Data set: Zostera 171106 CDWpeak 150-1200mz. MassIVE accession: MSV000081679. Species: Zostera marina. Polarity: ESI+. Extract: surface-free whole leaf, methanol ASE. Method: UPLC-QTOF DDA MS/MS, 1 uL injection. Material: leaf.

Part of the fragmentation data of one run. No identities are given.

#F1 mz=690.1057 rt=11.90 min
strong (>30%): 180.997 262.116 269.245 291.230 309.276 321.234 345.012 371.125 377.196 417.914 425.333 431.076 433.299 439.401 463.307 463.349 471.453 489.401 490.228 513.402 537.497 549.996 557.367 605.477 659.231 671.510 688.572

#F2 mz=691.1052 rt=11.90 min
strong (>30%): 209.028 231.086 260.245 269.249 270.251 297.279 307.974 309.280 333.193 359.068 375.712 419.284 434.214 436.223 455.126 462.289 473.767 517.377 525.369 561.411 571.420 575.505 619.441 647.538 648.477 649.412 656.599 672.667

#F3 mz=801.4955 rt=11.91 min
strong (>30%): 519.284 519.304 523.331
medium (5-30%): 161.133 169.053 244.097 445.089 519.271 520.286 520.305 521.301 524.325 525.325 644.200
weak (<5%): 174.133 185.050 301.216 412.388 520.738 522.724 536.808 558.515 587.468 596.036 647.727 676.285 689.660 711.498

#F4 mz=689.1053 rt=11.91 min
strong (>30%): 207.036 209.029 269.259 325.746 341.030 343.015 345.004 345.028 345.996 352.425 357.047 369.304 389.440 447.301 448.353 450.295 474.398 502.976 512.571 562.133 573.459 607.087 617.538 632.714 677.135 687.584
medium (5-30%): 202.198 297.285

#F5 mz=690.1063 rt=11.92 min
strong (>30%): 189.143 207.037 222.096 228.947 235.205 282.249 345.006 353.918 357.073 365.232 377.242 412.313 437.148 461.342 464.737 523.287 559.463 559.481 561.773 584.312 673.378 673.554 677.749 688.604

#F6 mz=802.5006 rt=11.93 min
strong (>30%): 335.258 519.287 519.308 520.317 524.340
medium (5-30%): 205.082 243.080 265.254 293.139 349.249 377.278 489.370 501.351 519.939 521.291 521.318 523.324 523.383 523.517 532.407 559.443 630.869 639.474 731.613 734.609 758.440 759.542 802.509

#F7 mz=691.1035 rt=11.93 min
strong (>30%): 210.033 217.196 225.087 230.261 293.145 309.277 309.313 311.310 346.024 355.075 412.388 417.963 434.294 434.309 440.344 447.294 463.341 550.086 559.439 564.191 656.610 678.834

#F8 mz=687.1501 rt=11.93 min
strong (>30%): 221.092 268.998 341.019 342.019 343.008 343.024 344.012 431.098
medium (5-30%): 201.091 207.035 209.027 222.091 223.088 224.096 237.126 266.990 267.006 281.052 326.981 327.978 328.974 342.003 342.035 356.076 357.079 401.003 402.999 433.086

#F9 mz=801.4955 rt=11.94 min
strong (>30%): 519.287 523.331 523.351
medium (5-30%): 161.133 180.078 248.249 310.285 312.151 339.301 349.246 407.308 449.275 520.295 524.331 530.486 531.243 531.315 531.439 543.310 544.454 558.498 559.468 586.311 586.765 635.619 639.507 705.162 718.355

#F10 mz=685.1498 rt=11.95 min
strong (>30%): 341.019
medium (5-30%): 207.025 207.036 221.086 266.996 281.053 342.014 342.030 343.020 355.072 357.066 429.093
weak (<5%): 208.034 222.089 223.061 267.011 268.014 356.070 400.992 401.987 402.983 430.081 430.094 431.092

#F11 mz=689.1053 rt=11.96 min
strong (>30%): 211.218 309.287 343.021 344.015 345.015 354.332 358.074 387.275 447.323 491.487 537.494 559.494 560.957
medium (5-30%): 193.001 193.118 223.083 224.083 229.160 267.996 299.210 342.011 342.023 345.031 407.922 472.182 632.121 642.527 680.191

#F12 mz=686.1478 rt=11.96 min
strong (>30%): 221.085 341.021 342.019 343.021
medium (5-30%): 207.027 207.036 208.035 222.093 223.069 223.086 267.001 281.050 282.048 343.006 344.009 344.023 355.073 356.059 356.075 357.071 400.989 401.985 403.002 429.087 430.094 431.088
weak (<5%): 269.988 283.044

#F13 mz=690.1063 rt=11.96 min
strong (>30%): 201.074 221.096 270.241 305.222 369.194 381.233 404.972 431.344 433.295 447.306 462.190 464.271 477.022 479.683 520.173 554.444 559.466 559.500 587.179 592.628 613.649 669.266 671.657 675.930 683.519
medium (5-30%): 542.748

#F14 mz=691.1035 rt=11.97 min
strong (>30%): 159.073 259.246 274.186 310.287 338.238 358.075 392.808 403.481 445.260 446.373 448.331 449.331 479.232 524.475 537.504 538.290 575.353 575.430 592.640 597.962 646.629 650.570 656.589 656.615 678.008 691.112

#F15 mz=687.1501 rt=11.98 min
strong (>30%): 221.088 341.008 341.023 342.019 343.021 357.067
medium (5-30%): 207.036 208.044 209.027 209.043 223.069 223.089 266.997 267.004 268.004 268.994 281.056 282.055 283.060 343.004 344.019 355.071 356.080 404.995 429.092 430.077 607.470 685.483

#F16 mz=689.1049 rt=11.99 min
strong (>30%): 207.037 222.087 258.178 268.005 269.009 269.252 285.051 311.297 342.017 344.032 344.996 345.008 354.345 365.242 431.094 433.302 511.829 516.246 519.276 524.029 543.409 567.235 582.005 678.310
medium (5-30%): 283.052 433.069 449.365 474.385

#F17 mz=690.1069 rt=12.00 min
strong (>30%): 209.035 210.027 219.183 224.087 225.050 269.235 270.252 282.273 285.042 309.280 323.190 328.982 396.963 409.300 412.212 475.293 510.893 513.122 533.596 535.777 538.491 556.466 644.462 648.450 656.604 657.629 677.206 677.403

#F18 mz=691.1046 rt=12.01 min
strong (>30%): 174.018 181.112 223.087 229.201 269.990 298.274 299.247 309.275 311.301 327.328 342.031 355.976 358.067 390.315 425.199 428.234 515.593 527.337 540.342 563.441 609.054 633.508 657.597 658.398 670.259 689.405
